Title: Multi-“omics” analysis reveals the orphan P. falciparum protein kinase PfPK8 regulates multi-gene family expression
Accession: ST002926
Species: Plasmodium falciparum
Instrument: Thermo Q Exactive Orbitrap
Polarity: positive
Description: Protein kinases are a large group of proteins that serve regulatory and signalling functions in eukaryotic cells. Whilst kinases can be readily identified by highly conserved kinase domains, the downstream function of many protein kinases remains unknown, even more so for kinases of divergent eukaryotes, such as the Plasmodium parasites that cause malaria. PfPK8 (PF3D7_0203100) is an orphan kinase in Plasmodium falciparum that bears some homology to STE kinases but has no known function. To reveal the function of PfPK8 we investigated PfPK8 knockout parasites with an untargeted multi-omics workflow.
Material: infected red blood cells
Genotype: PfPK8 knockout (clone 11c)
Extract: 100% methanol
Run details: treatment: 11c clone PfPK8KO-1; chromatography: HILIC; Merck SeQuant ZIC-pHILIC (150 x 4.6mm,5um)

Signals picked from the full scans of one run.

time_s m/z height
266 724.677 1.8e6
266 667.720 1.6e6
266 705.110 1.6e6
267 703.574 7.2e6
267 627.698 4.3e6
267 636.404 4.1e6
267 645.208 3.1e6
267 705.222 3.0e6
267 658.415 2.9e6
267 671.090 2.9e6
267 676.224 2.7e6
267 654.013 2.6e6
267 632.301 2.6e6
267 685.877 2.5e6
267 685.653 2.2e6
267 700.665 1.9e6
267 695.883 1.9e6
267 700.553 1.6e6
268 663.019 2.9e6
268 670.979 2.6e6
268 666.087 2.5e6
268 661.307 2.5e6
268 676.428 2.3e6
268 700.442 2.2e6
268 690.551 2.1e6
268 651.299 2.0e6
268 654.413 2.0e6
268 676.128 1.9e6
268 631.844 1.9e6
268 645.508 1.7e6
268 710.005 1.6e6
269 640.907 3.5e6
269 675.544 2.6e6
269 623.395 2.2e6
269 662.718 2.1e6
269 695.439 2.0e6
269 651.524 1.8e6
269 636.504 4.2e6
269 667.320 3.5e6
269 676.327 3.0e6
269 654.114 2.7e6
269 667.521 2.7e6
269 654.314 2.6e6
269 636.602 2.4e6
269 636.802 2.3e6
269 623.495 2.0e6
269 694.036 1.9e6
269 628.490 1.7e6
270 623.194 2.7e6
270 705.444 1.9e6
270 618.791 1.8e6
270 652.502 1.6e6
271 662.919 2.9e6
271 658.716 2.1e6
271 618.892 2.1e6
271 671.924 2.0e6
271 680.986 2.0e6
271 715.117 1.9e6
271 656.642 1.9e6
271 749.358 1.8e6
271 702.641 1.7e6
272 632.208 2.0e6
272 627.898 1.8e6
272 644.499 1.6e6
272 724.787 1.6e6
273 87.624 3.7e6
273 760.731 3.2e6
273 749.586 2.9e6
273 665.865 2.7e6
273 658.515 2.7e6
273 640.704 1.9e6
273 689.434 1.8e6
274 649.810 2.9e6
274 632.103 2.6e6
274 680.429 2.1e6
275 684.932 1.9e6
276 631.899 2.1e6
277 658.615 1.8e6
277 646.408 1.8e6
277 676.229 1.8e6
280 654.012 1.6e6
282 661.197 1.9e6
282 524.371 2.8e6
282 628.398 1.6e6
283 522.355 3.9e6
283 480.344 3.1e6
285 651.411 1.6e6
286 714.893 1.6e6
287 496.340 5.2e6
287 466.329 3.2e6
288 636.337 5.8e6
288 453.845 4.1e6
288 632.401 1.6e6
289 373.233 3.9e7
289 679.511 3.5e7
289 372.249 8.4e6
289 696.538 4.3e6
289 599.400 2.8e6
289 413.287 2.8e6
289 482.360 2.7e6
